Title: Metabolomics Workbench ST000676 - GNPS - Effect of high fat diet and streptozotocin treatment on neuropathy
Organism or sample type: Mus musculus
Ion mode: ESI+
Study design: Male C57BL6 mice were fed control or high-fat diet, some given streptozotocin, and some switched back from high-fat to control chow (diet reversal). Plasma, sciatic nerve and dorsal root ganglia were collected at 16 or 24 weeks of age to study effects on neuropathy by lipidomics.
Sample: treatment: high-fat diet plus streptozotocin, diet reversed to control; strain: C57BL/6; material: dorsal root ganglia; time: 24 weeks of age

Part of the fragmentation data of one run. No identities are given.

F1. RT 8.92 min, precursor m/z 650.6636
```text
252.268 <4>
264.269 <44>
282.279 <7>
614.624 <13>
632.635 <100>
```

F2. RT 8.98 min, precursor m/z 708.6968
```text
59.063 <7>
263.238 <2>
407.312 <14>
409.330 <15>
411.344 <16>
435.344 <8>
437.364 <2>
551.328 <3>
575.502 <10>
593.563 <1>
603.530 <21>
607.387 <3>
632.618 <2>
650.630 <2>
663.425 <2>
663.466 <2>
690.647 <6>
708.695 <100>
```

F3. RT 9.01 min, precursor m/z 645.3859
```text
59.062 <19>
310.363 <12>
341.297 <32>
348.315 <32>
362.308 <20>
381.308 <22>
547.495 <24>
558.561 <24>
579.638 <25>
587.571 <58>
607.667 <8>
609.593 <8>
610.373 <25>
610.579 <25>
627.579 <100>
627.611 <100>
628.476 <17>
```

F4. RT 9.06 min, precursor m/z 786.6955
```text
88.113 <9>
184.073 <42>
392.288 <6>
395.351 <13>
489.392 <5>
508.587 <4>
606.617 <5>
606.635 <2>
624.639 <3>
645.622 <6>
699.614 <2>
768.674 <5>
769.626 <3>
786.690 <100>
```

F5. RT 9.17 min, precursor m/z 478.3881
```text
88.113 <100>
478.389 <85>
```

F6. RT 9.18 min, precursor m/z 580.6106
```text
301.138 <100>
302.144 <98>
548.578 <21>
563.579 <10>
```

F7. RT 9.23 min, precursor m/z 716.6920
```text
59.063 <20>
326.377 <1>
339.282 <1>
575.518 <1>
601.512 <1>
609.238 <1>
699.589 <3>
699.625 <1>
716.692 <100>
```

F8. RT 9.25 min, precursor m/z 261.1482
```text
54.987 <11>
98.975 <100>
140.004 <28>
141.008 <51>
158.995 <51>
159.033 <18>
226.146 <50>
```

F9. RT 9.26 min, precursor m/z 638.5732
```text
268.299 <23>
269.301 <33>
270.305 <13>
313.278 <5>
314.274 <4>
368.385 <6>
369.393 <13>
370.401 <12>
400.362 <6>
564.602 <8>
565.610 <36>
603.534 <8>
619.656 <6>
620.603 <20>
620.658 <100>
```

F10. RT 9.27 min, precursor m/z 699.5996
```text
339.287 <4>
340.293 <7>
341.296 <7>
397.356 <3>
398.371 <7>
399.374 <12>
400.383 <6>
429.295 <7>
566.523 <2>
579.533 <7>
601.524 <7>
663.607 <4>
664.620 <46>
682.633 <2>
699.598 <100>
```

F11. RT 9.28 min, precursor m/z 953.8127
```text
149.022 <7>
184.073 <14>
205.085 <7>
279.158 <19>
360.359 <6>
622.288 <4>
640.625 <100>
658.650 <5>
675.662 <14>
675.685 <6>
836.634 <4>
846.543 <6>
893.584 <6>
895.693 <38>
936.692 <5>
```

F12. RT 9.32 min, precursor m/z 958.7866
```text
184.073 <6>
680.620 <10>
900.742 <100>
958.792 <33>
```

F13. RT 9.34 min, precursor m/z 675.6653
```text
360.352 <17>
640.628 <100>
675.667 <11>
```

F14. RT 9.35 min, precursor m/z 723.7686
```text
337.275 <13>
338.278 <11>
339.286 <9>
340.290 <7>
423.387 <9>
424.388 <12>
425.398 <15>
426.400 <21>
607.392 <7>
663.452 <23>
688.632 <100>
706.651 <8>
```

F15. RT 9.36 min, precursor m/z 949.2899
```text
59.063 <4>
184.065 <3>
184.074 <3>
264.269 <5>
766.655 <6>
766.686 <10>
864.668 <10>
889.581 <4>
889.633 <6>
889.673 <4>
889.701 <6>
890.678 <25>
922.724 <26>
923.722 <6>
923.760 <2>
926.703 <4>
949.278 <100>
```

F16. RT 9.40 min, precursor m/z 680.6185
```text
439.205 <2>
495.263 <10>
551.328 <10>
579.630 <2>
607.390 <14>
662.682 <3>
663.454 <39>
680.622 <100>
```

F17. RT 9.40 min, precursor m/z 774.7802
```text
88.113 <11>
184.074 <14>
282.278 <2>
338.342 <7>
339.289 <13>
367.325 <1>
383.438 <4>
384.454 <3>
589.542 <3>
594.589 <1>
633.579 <6>
659.601 <6>
687.687 <12>
716.744 <1>
739.664 <3>
756.563 <3>
772.266 <1>
774.779 <100>
```

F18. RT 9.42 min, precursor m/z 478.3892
```text
88.113 <100>
478.390 <71>
```

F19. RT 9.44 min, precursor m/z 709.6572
```text
59.062 <1>
88.112 <1>
132.137 <7>
383.445 <2>
426.471 <1>
427.464 <1>
431.262 <2>
481.563 <1>
621.666 <4>
622.660 <1>
622.692 <6>
651.672 <2>
664.435 <2>
674.688 <1>
675.625 <3>
692.592 <1>
709.657 <100>
```

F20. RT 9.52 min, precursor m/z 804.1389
```text
184.073 <7>
413.261 <16>
413.275 <14>
414.269 <18>
480.554 <100>
498.675 <7>
499.692 <26>
500.681 <17>
500.700 <10>
501.705 <6>
610.850 <5>
611.855 <5>
611.883 <15>
611.918 <8>
612.899 <18>
613.874 <5>
621.469 <8>
689.641 <41>
```

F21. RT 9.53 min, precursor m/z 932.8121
```text
184.074 <2>
382.436 <2>
383.445 <2>
480.553 <7>
481.542 <3>
601.525 <3>
603.544 <7>
615.538 <2>
633.507 <9>
633.548 <1>
845.660 <5>
845.694 <3>
850.680 <4>
873.685 <3>
874.725 <32>
897.775 <2>
897.798 <2>
932.807 <100>
```

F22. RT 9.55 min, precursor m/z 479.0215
```text
88.113 <100>
89.117 <21>
```

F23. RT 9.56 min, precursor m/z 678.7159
```text
247.208 <20>
480.553 <100>
482.564 <29>
563.529 <58>
580.538 <21>
591.604 <27>
591.646 <25>
592.639 <25>
620.661 <49>
620.694 <22>
643.630 <25>
660.661 <24>
660.687 <22>
660.710 <28>
661.453 <40>
661.597 <26>
661.672 <44>
661.686 <19>
```

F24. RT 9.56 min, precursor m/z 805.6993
```text
59.063 <3>
184.073 <2>
339.279 <2>
413.258 <3>
414.264 <3>
414.280 <4>
480.540 <2>
480.560 <3>
481.545 <3>
689.622 <2>
690.651 <39>
745.620 <5>
788.604 <2>
805.692 <100>
```

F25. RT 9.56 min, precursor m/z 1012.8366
```text
313.274 <12>
401.288 <6>
409.297 <4>
427.305 <33>
429.324 <6>
551.501 <8>
577.523 <8>
594.579 <47>
612.593 <100>
622.607 <6>
640.626 <15>
994.859 <15>
```

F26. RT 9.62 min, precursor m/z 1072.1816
```text
480.551 <100>
1053.891 <5>
1054.901 <5>
1072.180 <34>
```

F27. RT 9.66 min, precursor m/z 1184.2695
```text
506.580 <4>
592.634 <84>
634.693 <4>
1097.923 <4>
1124.542 <7>
1124.835 <7>
1184.271 <100>
```

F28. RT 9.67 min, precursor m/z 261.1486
```text
98.974 <100>
99.980 <34>
140.005 <21>
141.008 <14>
158.994 <17>
159.032 <38>
160.029 <7>
```

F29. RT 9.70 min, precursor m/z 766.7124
```text
102.128 <14>
133.088 <10>
467.411 <21>
493.425 <49>
495.439 <69>
507.444 <14>
521.454 <100>
523.460 <10>
523.482 <15>
535.469 <13>
549.491 <40>
579.539 <10>
625.500 <17>
625.524 <11>
625.535 <24>
665.477 <14>
749.519 <11>
749.724 <11>
```

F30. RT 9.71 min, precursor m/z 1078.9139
```text
392.389 <1>
394.403 <18>
587.540 <6>
652.630 <1>
812.648 <1>
1002.867 <1>
1018.816 <1>
1060.904 <15>
1078.900 <100>
```

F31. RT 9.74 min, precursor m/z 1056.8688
```text
602.582 <2>
621.600 <2>
1021.885 <37>
1039.893 <23>
1056.880 <100>
```

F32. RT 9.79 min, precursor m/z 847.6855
```text
184.073 <2>
394.409 <1>
661.609 <2>
662.615 <26>
760.589 <2>
789.615 <1>
847.679 <100>
```

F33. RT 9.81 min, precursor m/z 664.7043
```text
284.295 <5>
340.356 <3>
439.206 <4>
440.203 <7>
495.268 <12>
496.268 <29>
549.488 <6>
551.329 <9>
552.333 <30>
606.656 <42>
607.389 <4>
608.396 <41>
628.607 <4>
629.535 <4>
629.650 <3>
646.613 <16>
647.675 <4>
664.707 <100>
```

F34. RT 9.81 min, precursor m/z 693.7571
```text
88.114 <4>
284.296 <9>
413.265 <6>
414.266 <8>
415.275 <7>
578.521 <34>
606.651 <100>
693.750 <38>
```

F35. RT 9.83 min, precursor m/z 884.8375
```text
184.073 <6>
494.566 <100>
849.801 <5>
884.837 <19>
```

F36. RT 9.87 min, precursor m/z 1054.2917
```text
221.084 <3>
281.050 <6>
341.022 <3>
355.069 <12>
429.086 <8>
503.109 <6>
577.104 <1>
604.605 <1>
617.605 <2>
634.626 <2>
635.611 <3>
1030.891 <3>
1030.929 <2>
1035.854 <2>
1035.902 <6>
1035.937 <4>
1036.911 <2>
1054.296 <100>
```

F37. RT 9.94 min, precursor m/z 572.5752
```text
534.594 <99>
534.909 <4>
536.603 <26>
572.572 <100>
```

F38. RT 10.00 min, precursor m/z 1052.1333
```text
508.581 <100>
624.630 <4>
625.628 <9>
1033.915 <17>
1052.131 <88>
```

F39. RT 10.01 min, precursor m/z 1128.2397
```text
355.071 <4>
429.093 <5>
508.581 <100>
1114.920 <8>
1128.233 <20>
```

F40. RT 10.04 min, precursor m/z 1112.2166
```text
508.580 <52>
534.593 <6>
631.626 <4>
632.630 <5>
649.632 <4>
650.636 <4>
668.659 <5>
1076.932 <100>
1094.942 <60>
1112.213 <19>
```

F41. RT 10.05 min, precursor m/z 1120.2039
```text
508.583 <30>
657.638 <6>
674.647 <4>
675.644 <8>
1101.946 <100>
1102.960 <7>
1120.212 <6>
```

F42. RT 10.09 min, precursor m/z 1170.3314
```text
59.062 <2>
508.582 <26>
522.603 <7>
534.591 <5>
535.603 <7>
536.601 <5>
1170.347 <100>
```

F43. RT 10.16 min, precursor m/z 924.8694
```text
534.596 <100>
601.519 <5>
602.522 <13>
603.520 <15>
907.762 <8>
```

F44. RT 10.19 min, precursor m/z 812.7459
```text
534.597 <100>
627.535 <4>
632.624 <13>
650.631 <5>
794.687 <9>
```

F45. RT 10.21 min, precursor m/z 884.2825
```text
534.591 <1>
563.501 <2>
578.818 <2>
579.823 <24>
580.830 <21>
581.837 <10>
611.879 <13>
612.888 <11>
613.892 <4>
699.523 <1>
826.701 <1>
877.721 <3>
884.284 <100>
```

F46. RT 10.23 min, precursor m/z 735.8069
```text
88.112 <7>
648.700 <100>
735.807 <49>
```

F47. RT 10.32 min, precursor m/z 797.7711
```text
523.473 <45>
524.475 <100>
551.505 <20>
552.507 <56>
```

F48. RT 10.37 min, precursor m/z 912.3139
```text
607.856 <23>
608.860 <31>
609.867 <24>
610.874 <18>
611.879 <14>
612.880 <9>
613.892 <3>
912.315 <100>
```

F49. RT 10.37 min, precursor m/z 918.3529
```text
611.913 <5>
612.884 <34>
613.891 <100>
614.898 <35>
615.892 <5>
918.352 <88>
```

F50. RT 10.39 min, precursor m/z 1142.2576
```text
536.612 <100>
1142.271 <22>
```

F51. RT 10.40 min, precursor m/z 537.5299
```text
284.331 <36>
285.334 <38>
535.712 <6>
535.905 <100>
```

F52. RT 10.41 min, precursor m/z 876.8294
```text
575.502 <31>
576.506 <85>
577.511 <100>
578.521 <58>
579.524 <61>
601.516 <19>
602.521 <66>
603.526 <83>
604.536 <21>
605.539 <25>
859.763 <25>
```

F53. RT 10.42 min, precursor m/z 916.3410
```text
610.873 <22>
611.877 <87>
612.883 <84>
613.890 <54>
614.896 <10>
913.408 <4>
916.336 <100>
```

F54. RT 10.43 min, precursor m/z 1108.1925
```text
536.611 <83>
1089.978 <11>
1108.194 <100>
```

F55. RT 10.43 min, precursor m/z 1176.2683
```text
536.611 <100>
1116.280 <6>
1157.992 <6>
1176.253 <25>
```

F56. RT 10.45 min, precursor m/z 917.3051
```text
611.880 <20>
612.884 <100>
613.891 <77>
614.896 <13>
```

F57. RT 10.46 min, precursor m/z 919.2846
```text
612.885 <7>
613.892 <74>
614.895 <100>
615.900 <11>
```

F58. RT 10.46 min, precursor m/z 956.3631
```text
59.063 <4>
184.072 <1>
536.617 <1>
921.294 <1>
956.362 <100>
```

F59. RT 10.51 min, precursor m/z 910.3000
```text
102.126 <1>
593.270 <1>
604.821 <2>
605.838 <12>
606.846 <16>
607.849 <13>
607.890 <1>
608.857 <12>
609.863 <11>
610.871 <6>
610.903 <1>
611.880 <5>
612.889 <4>
613.882 <1>
910.296 <100>
```

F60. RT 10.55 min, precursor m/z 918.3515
```text
612.885 <9>
613.892 <81>
614.895 <10>
918.353 <100>
```
